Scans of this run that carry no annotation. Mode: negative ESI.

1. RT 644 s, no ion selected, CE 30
766.0963[100.00]; 59.0171[84.62]
408.0089[46.14]; 78.9547[32.01]
767.0948[30.76]; 175.0035[25.44]
991.1987[23.86]; 141.0159[23.07]
128.0249[19.23]; 644.1479[19.23]
768.1142[19.23]; 798.1057[19.23]
112.9801[18.82]; 156.9875[15.38]
179.0476[15.38]; 217.0067[15.38]
756.0451[15.38]; 92.9309[11.54]
96.9642[11.54]; 158.9191[11.54]
170.9469[11.54]; 191.0008[11.54]
202.9921[11.54]; 339.0709[11.54]
425.9796[11.54]; 769.1699[11.54]
992.2179[11.54]; 94.6576[7.69]
143.0426[7.69]; 145.2919[7.69]
149.0566[7.69]; 171.0359[7.69]
173.0066[7.69]; 177.0156[7.69]
199.1070[7.69]; 202.1505[7.69]

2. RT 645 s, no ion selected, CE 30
766.1083[100.00]; 408.0347[63.09]
991.2287[56.01]; 59.0157[52.25]
78.9644[43.99]; 141.0206[28.00]
644.1434[24.00]; 992.2125[24.00]
102.9556[20.00]; 158.9293[20.00]
686.1451[20.00]; 156.9887[16.00]
371.0519[16.00]; 451.0232[16.00]
767.0962[16.00]; 112.9875[12.00]
128.0358[12.00]; 174.9951[12.00]
309.0878[12.00]; 328.0314[12.00]
389.0493[12.00]; 408.9778[12.00]
426.0230[12.00]; 535.0810[12.00]
718.0834[12.00]; 788.0667[12.00]
799.0175[12.00]; 64.8198[8.00]
119.9394[8.00]; 132.9895[8.00]
135.0513[8.00]; 143.0426[8.00]
146.8738[8.00]; 149.0682[8.00]
157.0327[8.00]; 179.0201[8.00]

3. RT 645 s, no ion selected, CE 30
59.0159[100.00]; 766.1092[80.52]
112.9891[57.91]; 78.9581[36.84]
217.0014[36.84]; 408.0018[36.84]
156.9829[31.57]; 102.9553[21.06]
798.0644[21.06]; 50.9167[15.78]
116.9778[15.78]; 126.9902[15.78]
158.9307[15.78]; 173.0103[15.78]
426.0169[15.78]; 450.9982[15.78]
662.1578[15.78]; 767.1278[15.78]
994.2139[15.78]; 84.5115[10.53]
91.6230[10.53]; 114.5989[10.53]
128.0395[10.53]; 129.7917[10.53]
130.9681[10.53]; 141.0138[10.53]
146.9738[10.53]; 152.3251[10.53]
160.9731[10.53]; 168.8296[10.53]
179.0495[10.53]; 188.9695[10.53]
203.9986[10.53]; 238.8587[10.53]
355.0858[10.53]; 373.0526[10.53]

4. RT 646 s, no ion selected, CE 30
59.0157[100.00]; 112.9835[50.00]
94.9283[37.50]; 408.0127[36.06]
766.1031[36.04]; 156.9865[31.25]
991.2220[31.25]; 992.1912[29.44]
78.9520[29.20]; 174.9860[26.46]
102.9564[25.00]; 141.0250[25.00]
158.9893[25.00]; 78.9745[18.75]
173.0066[18.75]; 190.0447[18.75]
210.8742[18.75]; 328.0482[18.75]
535.0967[18.75]; 644.1516[18.75]
739.0699[18.75]; 798.0811[18.75]
91.3440[12.50]; 96.9223[12.50]
111.0932[12.50]; 115.6425[12.50]
119.0419[12.50]; 129.9760[12.50]
176.0007[12.50]; 180.9812[12.50]
183.1409[12.50]; 202.9901[12.50]
217.0081[12.50]; 224.0078[12.50]
372.0574[12.50]; 377.1239[12.50]

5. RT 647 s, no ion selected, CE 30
59.0128[100.00]; 408.0240[49.32]
78.9584[42.02]; 766.1071[32.01]
112.9869[27.39]; 175.0043[27.39]
156.9752[18.30]; 102.9581[16.44]
143.0363[16.44]; 158.9945[16.44]
173.0251[16.44]; 202.9702[16.44]
217.0021[15.00]; 59.2565[10.96]
59.5888[10.96]; 78.0573[10.96]
94.9228[10.96]; 96.9691[10.96]
98.9012[10.96]; 100.0016[10.96]
102.0530[10.96]; 110.0498[10.96]
118.9313[10.96]; 119.0313[10.96]
126.9973[10.96]; 128.0390[10.96]
132.8102[10.96]; 141.0249[10.96]
142.9780[10.96]; 151.8327[10.96]
154.0870[10.96]; 171.0932[10.96]
188.9734[10.96]; 190.0561[10.96]
193.5327[10.96]; 194.9557[10.96]

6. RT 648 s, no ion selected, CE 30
59.0148[100.00]; 112.9865[43.75]
78.9614[31.25]; 216.9942[31.25]
156.9826[25.00]; 173.0179[25.00]
408.0146[25.00]; 558.8984[25.00]
766.0820[25.00]; 89.0290[18.75]
143.9973[18.75]; 242.9450[18.75]
344.8045[18.75]; 52.3480[12.50]
61.3562[12.50]; 69.0017[12.50]
71.0150[12.50]; 91.0082[12.50]
92.9292[12.50]; 94.9044[12.50]
110.0398[12.50]; 118.9352[12.50]
125.0616[12.50]; 131.0298[12.50]
141.0213[12.50]; 141.0665[12.50]
142.9704[12.50]; 151.0174[12.50]
152.0746[12.50]; 174.9886[12.50]
187.7206[12.50]; 194.9774[12.50]
248.9724[12.50]; 318.5924[12.50]
500.9662[12.50]; 514.7251[12.50]

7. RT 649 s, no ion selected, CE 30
59.0161[100.00]; 112.9858[31.81]
141.0258[22.73]; 173.0203[22.73]
174.9901[22.73]; 217.0072[22.73]
156.9775[18.18]; 102.9537[14.03]
78.9630[13.64]; 94.9144[13.64]
127.0006[13.64]; 70.9616[9.09]
71.0145[9.09]; 92.9320[9.09]
116.3661[9.09]; 132.8683[9.09]
137.5165[9.09]; 146.7011[9.09]
160.6643[9.09]; 170.9490[9.09]
178.9395[9.09]; 194.9950[9.09]
206.6694[9.09]; 238.9073[9.09]
255.2333[9.09]; 288.7236[9.09]
305.0134[9.09]; 341.1013[9.09]
341.2733[9.09]; 371.0422[9.09]
376.1072[9.09]; 408.0340[9.09]
415.1570[9.09]; 558.9158[9.09]
561.4379[9.09]; 625.1808[9.09]

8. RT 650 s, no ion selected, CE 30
59.0160[100.00]; 112.9938[37.50]
173.0056[31.25]; 119.0405[25.00]
174.9829[25.00]; 217.0033[25.00]
543.9600[18.75]; 249.1026[12.59]
52.6764[12.50]; 84.0430[12.50]
89.0173[12.50]; 94.7411[12.50]
102.9550[12.50]; 111.9901[12.50]
116.9786[12.50]; 127.0006[12.50]
141.0173[12.50]; 142.9470[12.50]
146.6054[12.50]; 155.8069[12.50]
159.0125[12.50]; 174.0002[12.50]
174.9507[12.50]; 202.9944[12.50]
256.9128[12.50]; 428.4929[12.50]
629.0019[12.50]; 728.7684[12.50]
766.1319[12.50]; 991.1875[12.50]
160.2380[6.25]; 162.3154[6.25]
162.5093[6.25]; 164.5033[6.25]
166.6734[6.25]; 167.3289[6.25]

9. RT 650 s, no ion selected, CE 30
59.0145[100.00]; 217.0035[55.57]
112.9883[50.00]; 156.9927[38.89]
102.9565[33.33]; 127.0033[22.22]
173.0102[22.22]; 202.9857[22.22]
119.0257[16.66]; 141.0135[16.66]
170.9427[16.66]; 194.0998[16.66]
54.9947[11.11]; 78.9612[11.11]
92.9320[11.11]; 96.9752[11.11]
112.7091[11.11]; 116.9751[11.11]
179.0330[11.11]; 181.4630[11.11]
283.2385[11.11]; 288.8744[11.11]
505.2929[11.11]; 529.9387[11.11]
531.9169[11.11]; 174.4144[5.55]
179.2958[5.55]; 181.2878[5.55]
181.6640[5.55]; 182.4938[5.55]
187.5211[5.55]; 191.6585[5.55]
193.3301[5.55]; 194.6189[5.55]
195.2742[5.55]; 198.3335[5.55]

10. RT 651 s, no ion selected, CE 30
59.0138[100.00]; 216.9997[28.00]
112.9900[24.00]; 173.0105[20.00]
156.9837[16.36]; 127.0033[16.00]
129.9741[12.00]; 174.9845[12.00]
188.9626[12.00]; 53.0124[8.00]
60.0179[8.00]; 85.0312[8.00]
89.0318[8.00]; 101.0214[8.00]
102.9424[8.00]; 102.9714[8.00]
135.1398[8.00]; 141.0102[8.00]
141.0398[8.00]; 142.1261[8.00]
146.9542[8.00]; 168.5703[8.00]
170.9445[8.00]; 209.0001[8.00]
217.9950[8.00]; 222.6857[8.00]
270.8922[8.00]; 320.8013[8.00]
426.0004[8.00]; 472.7216[8.00]
620.7516[8.00]; 745.6932[8.00]
776.8057[8.00]; 798.1447[8.00]
810.3806[8.00]; 170.6254[4.00]

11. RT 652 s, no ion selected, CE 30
59.0138[100.00]; 112.9854[52.64]
127.0058[30.22]; 217.0070[26.32]
156.9856[21.06]; 158.9270[15.78]
158.9943[15.78]; 174.9591[15.78]
175.0034[15.78]; 402.9045[15.78]
75.0011[10.53]; 110.0129[10.53]
130.0304[10.53]; 134.1249[10.53]
141.0135[10.53]; 157.1430[10.53]
179.0537[10.53]; 192.5417[10.53]
202.9899[10.53]; 298.8664[10.53]
308.0108[10.53]; 314.0995[10.53]
697.6719[10.53]; 158.6291[5.26]
160.3102[5.26]; 160.6638[5.26]
161.3153[5.26]; 164.5526[5.26]
169.2454[5.26]; 173.6700[5.26]
175.6473[5.26]; 176.4886[5.26]
177.3150[5.26]; 185.7106[5.26]
188.3552[5.26]; 188.6857[5.26]

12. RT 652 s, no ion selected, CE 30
59.0182[100.00]; 112.9877[44.73]
173.0069[44.73]; 126.9929[31.96]
156.9807[31.96]; 92.9271[19.17]
102.9537[19.17]; 202.9861[19.17]
216.9938[19.17]; 217.0292[19.17]
766.1237[19.17]; 60.0275[12.78]
96.9688[12.78]; 118.9310[12.78]
143.9953[12.78]; 154.0753[12.78]
160.9532[12.78]; 171.0772[12.78]
175.0009[12.78]; 176.9437[12.78]
180.0608[12.78]; 248.9823[12.78]
419.0098[12.78]; 558.8853[12.78]
567.9900[12.78]; 716.8177[12.78]
920.5826[12.78]; 132.6784[6.39]
144.2769[6.39]; 145.4369[6.39]
145.7734[6.39]; 148.3490[6.39]
150.5269[6.39]; 154.3387[6.39]
156.4251[6.39]; 156.7898[6.39]

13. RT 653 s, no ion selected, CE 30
59.0174[100.00]; 202.9812[46.14]
127.0065[40.72]; 112.9858[30.76]
130.9496[30.76]; 141.0180[30.76]
159.0028[30.76]; 101.0280[23.07]
175.0009[23.07]; 217.0006[23.07]
50.5269[15.38]; 78.9585[15.38]
102.9551[15.38]; 113.0325[15.38]
114.0592[15.38]; 116.9755[15.38]
119.9460[15.38]; 120.0670[15.38]
134.0438[15.38]; 158.9086[15.38]
173.0108[15.38]; 184.9823[15.38]
244.5803[15.38]; 296.8965[15.38]
386.8129[15.38]; 396.9220[15.38]
494.8763[15.38]; 519.9086[15.38]
558.9016[15.38]; 670.4080[15.38]
741.3591[15.38]; 766.1033[15.38]
952.7795[15.38]; 173.0459[12.87]
173.5530[7.69]; 178.6850[7.69]

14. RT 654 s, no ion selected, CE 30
59.0162[100.00]; 112.9907[22.22]
156.9779[18.52]; 102.9645[14.82]
202.9790[11.11]; 216.9962[11.11]
59.1803[7.41]; 87.0036[7.41]
100.9198[7.41]; 123.0738[7.41]
127.0042[7.41]; 129.6290[7.41]
141.0246[7.41]; 150.8965[7.41]
173.0146[7.41]; 174.9845[7.41]
179.0583[7.41]; 188.9784[7.41]
223.0500[7.41]; 225.2948[7.41]
238.9420[7.41]; 278.0195[7.41]
292.9775[7.41]; 297.9240[7.41]
309.8002[7.41]; 324.1443[7.41]
368.2286[7.41]; 469.0551[7.41]
505.9749[7.41]; 529.9996[7.41]
766.0760[7.41]; 162.3638[3.70]
164.3491[3.70]; 164.6500[3.70]
166.4363[3.70]; 167.2965[3.70]

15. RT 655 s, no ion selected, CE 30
59.0151[100.00]; 156.9849[47.44]
112.9880[43.02]; 217.0059[39.53]
102.9556[31.62]; 158.9192[31.62]
61.9921[23.72]; 73.0323[23.72]
126.9058[23.72]; 127.0006[23.72]
202.9861[23.72]; 87.0482[15.81]
96.0595[15.81]; 110.6225[15.81]
119.0311[15.81]; 141.0208[15.81]
143.9878[15.81]; 160.9649[15.81]
173.0064[15.81]; 174.9544[15.81]
188.9693[15.81]; 217.8499[15.81]
218.8610[15.81]; 238.9321[15.81]
298.8331[15.81]; 529.9947[15.81]
632.7040[15.81]; 766.0326[15.81]
980.8827[15.81]; 138.6744[7.90]
163.5211[7.90]; 164.3491[7.90]
167.4439[7.90]; 168.3887[7.90]
169.4185[7.90]; 169.6578[7.90]

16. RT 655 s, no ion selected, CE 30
59.0133[100.00]; 112.9831[33.33]
119.0376[33.33]; 127.0019[26.66]
146.9670[26.66]; 156.9889[26.66]
217.0126[26.66]; 104.9538[20.00]
143.5473[20.00]; 174.9864[20.00]
61.0136[13.33]; 102.9582[13.33]
104.7417[13.33]; 132.9377[13.33]
136.0991[13.33]; 154.0794[13.33]
158.9247[13.33]; 159.0086[13.33]
171.0606[13.33]; 210.9522[13.33]
218.0178[13.33]; 239.8785[13.33]
248.9623[13.33]; 296.9125[13.33]
574.7114[13.33]; 858.7032[13.33]
163.2781[6.67]; 166.3057[6.67]
169.2865[6.67]; 175.5211[6.67]
176.5137[6.67]; 178.4483[6.67]
178.5750[6.67]; 182.3480[6.67]
185.5205[6.67]; 187.5469[6.67]

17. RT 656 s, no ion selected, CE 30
59.0152[100.00]; 112.9945[71.44]
141.0167[39.38]; 102.9609[28.56]
127.0044[28.56]; 217.0145[21.42]
766.1282[21.42]; 83.0118[14.28]
111.0666[14.28]; 119.0523[14.28]
119.9530[14.28]; 128.3152[14.28]
158.9326[14.28]; 174.9845[14.28]
176.1181[14.28]; 202.9899[14.28]
210.0967[14.28]; 218.0226[14.28]
231.1419[14.28]; 252.9392[14.28]
505.9957[14.28]; 152.2586[7.14]
152.4306[7.14]; 152.7517[7.14]
156.7741[7.14]; 159.3565[7.14]
161.6217[7.14]; 163.3510[7.14]
168.7181[7.14]; 170.3690[7.14]
179.4401[7.14]; 180.5631[7.14]
182.6306[7.14]; 184.6496[7.14]
186.5328[7.14]; 436.7326[7.14]

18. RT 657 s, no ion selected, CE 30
59.0140[100.00]; 78.9591[57.08]
112.9896[50.73]; 156.9867[38.11]
102.9566[38.06]; 217.0078[31.71]
141.0180[25.37]; 173.0095[25.37]
558.8921[25.37]; 134.8746[19.03]
142.9697[19.03]; 174.9925[19.03]
70.9505[12.68]; 95.0217[12.68]
104.9589[12.68]; 107.9057[12.68]
113.0524[12.68]; 119.8142[12.68]
128.9659[12.68]; 167.9610[12.68]
175.6978[12.68]; 202.9764[12.68]
209.0001[12.68]; 290.8927[12.68]
341.1070[12.68]; 407.9764[12.68]
414.9207[12.68]; 522.7514[12.68]
582.8619[12.68]; 625.8874[12.68]
684.7446[12.68]; 142.7882[6.34]
143.5241[6.34]; 144.7800[6.34]
146.3864[6.34]; 147.7395[6.34]

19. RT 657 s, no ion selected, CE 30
59.0160[100.00]; 141.0159[33.33]
174.9889[33.33]; 217.0058[33.33]
102.9556[26.66]; 112.9954[20.00]
67.7669[13.33]; 92.9259[13.33]
104.9589[13.33]; 115.0499[13.33]
116.9786[13.33]; 118.9617[13.33]
127.0148[13.33]; 127.0540[13.33]
137.1549[13.33]; 152.9512[13.33]
154.9576[13.33]; 156.9848[13.33]
166.9276[13.33]; 173.0108[13.33]
179.9924[13.33]; 194.9106[13.33]
203.0034[13.33]; 242.0141[13.33]
248.8926[13.33]; 510.8188[13.33]
568.5613[13.33]; 660.7452[13.33]
840.7414[13.33]; 201.5518[6.67]
203.3292[6.67]; 205.7316[6.67]
215.4928[6.67]; 218.5376[6.67]
219.3633[6.67]; 219.4287[6.67]

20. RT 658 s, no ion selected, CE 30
59.0154[100.00]; 102.9588[40.92]
112.9836[40.92]; 127.0006[31.81]
217.0116[22.73]; 202.9953[18.18]
156.9750[15.17]; 141.0191[13.64]
173.0217[13.64]; 63.7396[9.09]
73.0270[9.09]; 87.0156[9.09]
87.5100[9.09]; 96.9658[9.09]
99.0307[9.09]; 104.9589[9.09]
105.2673[9.09]; 111.7590[9.09]
125.7285[9.09]; 138.7151[9.09]
142.9664[9.09]; 158.9885[9.09]
168.9898[9.09]; 178.8846[9.09]
184.0296[9.09]; 192.9729[9.09]
268.4980[9.09]; 281.1733[9.09]
330.7409[9.09]; 349.6184[9.09]
394.9121[9.09]; 505.1610[9.09]
558.9016[9.09]; 720.7601[9.09]
744.2827[9.09]; 852.1686[9.09]

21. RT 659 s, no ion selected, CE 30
59.0154[100.00]; 168.9959[34.55]
112.9856[31.81]; 217.0012[27.27]
102.9467[13.64]; 104.9567[13.64]
119.0393[13.64]; 157.0283[13.64]
173.0128[13.64]; 58.6987[9.09]
71.0521[9.09]; 102.9714[9.09]
127.0047[9.09]; 128.0818[9.09]
128.9627[9.09]; 134.0370[9.09]
136.0478[9.09]; 141.0018[9.09]
141.0325[9.09]; 152.8935[9.09]
164.4669[9.09]; 172.9730[9.09]
174.9500[9.09]; 202.9991[9.09]
213.0013[9.09]; 225.1044[9.09]
247.2099[9.09]; 248.6573[9.09]
250.0540[9.09]; 256.9433[9.09]
336.6653[9.09]; 338.5743[9.09]
382.0343[9.09]; 434.9009[9.09]
456.1235[9.09]; 506.8449[9.09]

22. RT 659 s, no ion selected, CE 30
59.0130[100.00]; 156.9798[55.57]
216.9848[55.57]; 112.9821[44.43]
102.9484[33.33]; 141.0158[33.33]
173.0084[33.33]; 341.1232[33.33]
505.1515[33.33]; 66.0456[22.22]
102.8489[22.22]; 103.0643[22.22]
115.0023[22.22]; 118.9310[22.22]
120.0537[22.22]; 120.7947[22.22]
120.9339[22.22]; 126.8973[22.22]
127.0007[22.22]; 128.5881[22.22]
129.9725[22.22]; 144.6656[22.22]
157.3100[22.22]; 158.9405[22.22]
158.9885[22.22]; 163.0714[22.22]
163.8620[22.22]; 168.9898[22.22]
176.9648[22.22]; 179.0371[22.22]
217.1341[22.22]; 221.2311[22.22]
230.8871[22.22]; 271.0908[22.22]
316.0789[22.22]; 327.4745[22.22]

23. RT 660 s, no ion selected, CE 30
59.0140[100.00]; 156.9818[17.79]
94.9282[17.40]; 112.9821[17.40]
127.0006[17.40]; 168.9913[17.40]
102.9612[13.05]; 104.9610[13.05]
119.0814[13.05]; 174.9903[13.05]
217.0006[13.05]; 500.9397[13.05]
505.1472[13.05]; 74.8149[8.70]
89.0225[8.70]; 103.0097[8.70]
105.3909[8.70]; 109.8903[8.70]
110.7589[8.70]; 112.0404[8.70]
112.8505[8.70]; 117.3630[8.70]
120.6553[8.70]; 128.0710[8.70]
131.2404[8.70]; 141.0208[8.70]
158.9285[8.70]; 160.9773[8.70]
171.2303[8.70]; 173.0022[8.70]
176.2030[8.70]; 183.1232[8.70]
190.8607[8.70]; 199.1690[8.70]
249.0526[8.70]; 296.1334[8.70]

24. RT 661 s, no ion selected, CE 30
59.0149[100.00]; 168.9866[29.17]
112.9926[25.00]; 216.9925[25.00]
102.8525[16.66]; 92.9339[12.50]
103.0754[12.50]; 141.0171[12.50]
143.9878[12.50]; 174.9802[12.50]
341.1061[12.50]; 99.0116[8.33]
102.7298[8.33]; 105.3681[8.33]
107.2211[8.33]; 111.9061[8.33]
116.0210[8.33]; 116.7565[8.33]
118.9234[8.33]; 119.9395[8.33]
146.7324[8.33]; 154.0789[8.33]
156.9761[8.33]; 157.0878[8.33]
158.9966[8.33]; 160.8849[8.33]
166.0725[8.33]; 173.0146[8.33]
189.2829[8.33]; 192.1723[8.33]
192.4627[8.33]; 212.9920[8.33]
245.7275[8.33]; 264.1267[8.33]
279.0131[8.33]; 296.7007[8.33]

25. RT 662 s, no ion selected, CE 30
59.0132[100.00]; 168.9886[40.48]
112.9851[30.35]; 102.9638[25.29]
174.9819[25.29]; 156.9745[15.17]
158.9246[15.17]; 173.0166[15.17]
179.0475[15.17]; 189.2350[15.17]
94.9228[10.12]; 105.1539[10.12]
106.9820[10.12]; 110.8991[10.12]
111.0497[10.12]; 113.0256[10.12]
114.0217[10.12]; 119.0348[10.12]
129.9794[10.12]; 141.0135[10.12]
148.1328[10.12]; 154.0789[10.12]
170.7622[10.12]; 202.9813[10.12]
217.0126[10.12]; 239.0986[10.12]
293.3893[10.12]; 318.9550[10.12]
328.0598[10.12]; 338.5625[10.12]
342.1297[10.12]; 408.8909[10.12]
421.7800[10.12]; 505.1677[10.12]
506.1478[10.12]; 543.5535[10.12]

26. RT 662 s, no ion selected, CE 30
59.0140[100.00]; 102.9566[23.07]
112.9786[15.38]; 174.9968[15.38]
558.8879[15.38]; 92.9306[11.54]
156.1101[11.54]; 156.9686[11.54]
202.9021[11.54]; 61.0210[7.69]
78.9614[7.69]; 87.0538[7.69]
102.6207[7.69]; 102.8393[7.69]
121.4889[7.69]; 131.8581[7.69]
137.0337[7.69]; 144.2050[7.69]
159.0047[7.69]; 160.9817[7.69]
165.7706[7.69]; 166.9892[7.69]
171.1062[7.69]; 182.1335[7.69]
189.0134[7.69]; 210.2483[7.69]
214.9722[7.69]; 217.0083[7.69]
238.9321[7.69]; 256.1302[7.69]
280.2596[7.69]; 289.8980[7.69]
440.9766[7.69]; 506.1178[7.69]
529.9539[7.69]; 616.7312[7.69]

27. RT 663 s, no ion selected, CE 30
59.0146[100.00]; 168.9863[66.65]
112.9877[33.33]; 156.9805[33.33]
173.0072[26.66]; 102.9645[20.00]
141.0207[20.00]; 158.9223[20.00]
60.0174[13.33]; 62.0031[13.33]
69.0283[13.33]; 85.0165[13.33]
87.0154[13.33]; 92.9136[13.33]
94.9290[13.33]; 101.0565[13.33]
103.0772[13.33]; 114.9819[13.33]
117.5010[13.33]; 118.9234[13.33]
126.7650[13.33]; 127.0086[13.33]
147.5778[13.33]; 155.0523[13.33]
161.9481[13.33]; 166.0358[13.33]
185.2876[13.33]; 187.9427[13.33]
202.9899[13.33]; 212.0956[13.33]
216.9987[13.33]; 217.0361[13.33]
227.4507[13.33]; 288.8998[13.33]
376.1021[13.33]; 387.1060[13.33]

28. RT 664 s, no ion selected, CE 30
59.0123[100.00]; 102.9587[19.04]
141.0219[19.04]; 156.9848[19.04]
168.9899[19.04]; 216.9975[19.04]
112.9919[14.28]; 84.9115[9.52]
87.0452[9.52]; 92.9289[9.52]
94.9261[9.52]; 111.0762[9.52]
112.0034[9.52]; 127.0042[9.52]
130.9425[9.52]; 133.3145[9.52]
134.0549[9.52]; 146.8547[9.52]
157.5209[9.52]; 168.0802[9.52]
172.0905[9.52]; 173.0232[9.52]
202.9810[9.52]; 214.1833[9.52]
233.0449[9.52]; 262.8705[9.52]
282.9615[9.52]; 481.7851[9.52]
505.1194[9.52]; 529.7641[9.52]
683.8661[9.52]; 704.9911[9.52]
769.7942[9.52]; 824.8235[9.52]
854.7147[9.52]; 165.5623[4.76]

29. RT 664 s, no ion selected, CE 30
59.0115[100.00]; 112.9860[80.03]
217.0059[44.46]; 126.9927[35.57]
168.9877[35.57]; 188.9778[35.57]
59.0313[26.68]; 78.9614[26.68]
84.0517[26.68]; 505.1435[26.68]
60.0248[17.79]; 89.0257[17.79]
100.9483[17.79]; 102.9486[17.79]
105.2673[17.79]; 110.9092[17.79]
125.0683[17.79]; 128.9729[17.79]
141.0102[17.79]; 153.1634[17.79]
179.2493[17.79]; 186.1042[17.79]
187.0133[17.79]; 202.9899[17.79]
224.9332[17.79]; 238.8983[17.79]
248.9770[17.79]; 260.8399[17.79]
449.0742[17.79]; 529.9527[17.79]
726.8404[17.79]; 919.5345[17.79]
984.9291[17.79]; 163.2296[8.89]
166.2973[8.89]; 167.4027[8.89]

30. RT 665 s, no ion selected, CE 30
59.0143[100.00]; 102.9680[37.50]
168.9890[31.25]; 60.0176[18.75]
112.9833[18.75]; 146.9567[18.75]
156.1003[18.75]; 207.0482[18.75]
217.0006[18.75]; 558.8930[18.75]
92.9290[12.50]; 103.0451[12.50]
103.7635[12.50]; 119.0311[12.50]
127.9921[12.50]; 141.0173[12.50]
142.9664[12.50]; 143.0118[12.50]
143.9838[12.50]; 164.1419[12.50]
174.9977[12.50]; 284.0129[12.50]
294.9120[12.50]; 321.0170[12.50]
348.8001[12.50]; 356.8974[12.50]
433.0376[12.50]; 167.2222[6.25]
167.6490[6.25]; 168.4380[6.25]
168.4872[6.25]; 172.2858[6.25]
172.6856[6.25]; 172.7771[6.25]
175.4793[6.25]; 176.4719[6.25]

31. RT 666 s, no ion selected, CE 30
59.0180[100.00]; 112.9854[83.35]
102.9562[33.33]; 217.0057[31.15]
78.9555[25.00]; 174.9841[25.00]
202.9861[25.00]; 256.9632[25.00]
87.0452[16.66]; 87.6285[16.66]
92.9229[16.66]; 100.9325[16.66]
115.0739[16.66]; 116.7151[16.66]
127.0007[16.66]; 130.9533[16.66]
131.2219[16.66]; 141.0141[16.66]
156.9885[16.66]; 158.9927[16.66]
173.0103[16.66]; 190.0776[16.66]
223.0500[16.66]; 247.2245[16.66]
257.2838[16.66]; 290.8929[16.66]
339.8721[16.66]; 436.1832[16.66]
444.9510[16.66]; 521.9783[16.66]
543.9916[16.66]; 599.7831[16.66]
685.8230[16.66]; 721.9459[16.66]
766.1751[16.66]; 806.4931[16.66]

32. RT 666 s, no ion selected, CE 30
59.0159[100.00]; 102.9552[28.56]
119.0435[19.04]; 127.0060[19.04]
173.0102[19.04]; 174.9885[19.04]
217.0045[19.04]; 112.9856[14.28]
141.0158[14.28]; 156.1003[14.28]
558.8892[14.28]; 942.5828[14.28]
79.4748[9.52]; 91.0412[9.52]
114.9547[9.52]; 115.0871[9.52]
123.8764[9.52]; 129.9830[9.52]
134.0510[9.52]; 143.0839[9.52]
143.9993[9.52]; 156.9922[9.52]
157.9670[9.52]; 159.0086[9.52]
160.9166[9.52]; 164.4908[9.52]
164.9632[9.52]; 168.9898[9.52]
180.9765[9.52]; 202.9852[9.52]
214.9211[9.52]; 246.9011[9.52]
248.2427[9.52]; 252.3597[9.52]
262.9482[9.52]; 426.8546[9.52]

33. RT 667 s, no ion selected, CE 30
59.0151[100.00]; 127.0029[38.06]
173.0121[38.06]; 102.9576[25.37]
866.1053[25.37]; 104.9588[19.03]
129.9809[19.03]; 142.9665[19.03]
156.1022[19.03]; 159.0152[19.03]
902.7864[19.03]; 61.9832[12.68]
77.5087[12.68]; 78.9614[12.68]
88.0981[12.68]; 94.9261[12.68]
109.0641[12.68]; 112.9886[12.68]
115.0634[12.68]; 116.1371[12.68]
125.0648[12.68]; 128.1033[12.68]
141.0246[12.68]; 152.0936[12.68]
168.9939[12.68]; 175.9584[12.68]
188.9822[12.68]; 190.0295[12.68]
190.2349[12.68]; 212.9597[12.68]
217.0170[12.68]; 218.0226[12.68]
252.0630[12.68]; 268.5551[12.68]
325.2023[12.68]; 339.0654[12.68]

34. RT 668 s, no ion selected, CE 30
59.0188[100.00]; 102.9585[89.99]
112.9853[79.98]; 127.0039[70.02]
78.9614[50.00]; 92.9267[39.99]
141.0205[39.99]; 158.1120[39.99]
766.1033[39.99]; 188.9801[30.00]
216.9968[30.00]; 93.2256[20.00]
119.0311[20.00]; 127.0616[20.00]
142.9660[20.00]; 156.1041[20.00]
156.9848[20.00]; 170.9361[20.00]
180.9722[20.00]; 195.0217[20.00]
219.5562[20.00]; 223.5238[20.00]
255.2232[20.00]; 266.2072[20.00]
316.9254[20.00]; 364.9010[20.00]
380.8578[20.00]; 474.0302[20.00]
528.7711[20.00]; 529.9421[20.00]
546.8913[20.00]; 652.9000[20.00]
788.0833[20.00]; 954.5865[20.00]
178.5582[10.00]; 181.4160[10.00]

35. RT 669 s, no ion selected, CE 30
59.0153[100.00]; 174.9913[21.06]
102.9484[16.15]; 97.0656[15.78]
112.9833[15.78]; 127.0007[15.78]
129.9737[15.78]; 156.9846[15.78]
950.9075[15.78]; 93.0359[10.53]
94.9193[10.53]; 118.9794[10.53]
128.1105[10.53]; 141.0173[10.53]
149.3077[10.53]; 156.1080[10.53]
158.9285[10.53]; 168.9898[10.53]
189.2829[10.53]; 203.0034[10.53]
217.0126[10.53]; 223.0263[10.53]
259.2909[10.53]; 272.9578[10.53]
559.9217[10.53]; 561.7642[10.53]
644.8167[10.53]; 866.1614[10.53]
181.6377[5.26]; 185.4518[5.26]
185.7453[5.26]; 186.4803[5.26]
187.6425[5.26]; 190.3964[5.26]
190.5979[5.26]; 190.7031[5.26]

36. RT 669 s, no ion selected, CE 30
59.0160[100.00]; 112.9845[30.30]
87.0450[18.93]; 119.0348[18.93]
126.9977[18.93]; 141.0137[18.93]
104.9521[15.15]; 102.9580[13.09]
78.9584[11.36]; 103.0003[11.36]
173.0101[11.36]; 888.1352[11.36]
90.7600[7.57]; 91.0292[7.57]
102.8425[7.57]; 103.2769[7.57]
106.8210[7.57]; 115.0024[7.57]
116.7083[7.57]; 118.9413[7.57]
132.9713[7.57]; 158.8213[7.57]
158.9207[7.57]; 159.0044[7.57]
174.9633[7.57]; 179.0456[7.57]
185.0629[7.57]; 192.9865[7.57]
202.9944[7.57]; 206.0818[7.57]
230.9737[7.57]; 278.8806[7.57]
341.1121[7.57]; 360.8539[7.57]
410.1879[7.57]; 416.8911[7.57]

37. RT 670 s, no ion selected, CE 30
59.0136[100.00]; 91.0428[35.72]
141.0191[28.56]; 173.0089[28.56]
73.0270[21.42]; 94.9245[21.42]
102.9537[21.42]; 112.9820[21.42]
127.0083[21.42]; 168.9853[21.42]
179.0653[21.42]; 216.9753[21.42]
217.0126[21.42]; 341.1221[21.42]
52.8075[14.28]; 59.7208[14.28]
60.0179[14.28]; 71.0521[14.28]
86.0658[14.28]; 87.0154[14.28]
91.4044[14.28]; 103.0064[14.28]
107.9116[14.28]; 115.6829[14.28]
119.0311[14.28]; 119.9395[14.28]
126.5260[14.28]; 128.1110[14.28]
137.7613[14.28]; 146.9700[14.28]
159.3528[14.28]; 174.9381[14.28]
188.9693[14.28]; 207.6639[14.28]
223.0452[14.28]; 228.1493[14.28]

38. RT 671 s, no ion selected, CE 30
59.0118[100.00]; 112.9875[62.50]
216.9992[37.50]; 141.0088[31.25]
102.9646[25.00]; 156.9818[25.00]
341.1079[25.00]; 558.8740[25.00]
91.0391[18.75]; 128.9627[18.75]
168.9901[18.75]; 174.9985[18.75]
866.1180[18.75]; 73.3823[12.50]
78.9641[12.50]; 81.1051[12.50]
99.0433[12.50]; 99.8902[12.50]
104.9520[12.50]; 118.9207[12.50]
119.0448[12.50]; 127.0042[12.50]
128.0175[12.50]; 136.0701[12.50]
142.9735[12.50]; 152.8889[12.50]
154.0753[12.50]; 156.0920[12.50]
157.5010[12.50]; 164.6703[12.50]
173.3692[12.50]; 187.3122[12.50]
212.9829[12.50]; 217.5781[12.50]
224.2065[12.50]; 245.0810[12.50]

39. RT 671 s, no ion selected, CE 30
59.0152[100.00]; 112.9852[50.00]
217.0016[38.89]; 102.9578[33.33]
249.0672[33.33]; 341.1049[27.78]
342.1127[22.22]; 91.0364[16.66]
92.9306[16.66]; 94.9227[16.66]
866.2038[16.66]; 52.3850[11.11]
61.3310[11.11]; 62.0558[11.11]
84.4212[11.11]; 103.0032[11.11]
108.9023[11.11]; 126.9966[11.11]
134.0475[11.11]; 137.0552[11.11]
141.0173[11.11]; 157.1354[11.11]
157.3024[11.11]; 170.9445[11.11]
173.0232[11.11]; 173.0689[11.11]
183.8446[11.11]; 187.5040[11.11]
216.8773[11.11]; 224.3966[11.11]
225.0003[11.11]; 229.9051[11.11]
232.8996[11.11]; 272.0420[11.11]
292.6083[11.11]; 365.8257[11.11]

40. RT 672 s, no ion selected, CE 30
59.0158[100.00]; 112.9854[41.67]
249.0726[37.50]; 341.1108[32.42]
433.1577[31.03]; 92.9325[20.84]
156.1026[20.84]; 173.0056[20.84]
217.0010[20.84]; 140.9998[16.66]
78.9601[12.50]; 91.0350[12.50]
168.9901[12.50]; 342.1090[12.50]
470.1447[12.50]; 70.0275[8.33]
81.8605[8.33]; 85.9751[8.33]
87.0482[8.33]; 89.0139[8.33]
100.9386[8.33]; 102.9582[8.33]
111.0156[8.33]; 112.1951[8.33]
123.9894[8.33]; 126.0953[8.33]
127.0078[8.33]; 128.9659[8.33]
129.0960[8.33]; 129.9725[8.33]
142.9626[8.33]; 143.0756[8.33]
154.0902[8.33]; 156.9761[8.33]
160.9693[8.33]; 165.0406[8.33]

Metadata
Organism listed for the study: Drosophila melanogaster
Mass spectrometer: Waters Xevo QTofMS
This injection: age: 7 days; genotype: lipt2+/; sex: male; organism: Drosophila melanogaster; strain: w1118
Study: Metabolomic analysis of lipt2 mutants in drosophila melanogaster
Accession: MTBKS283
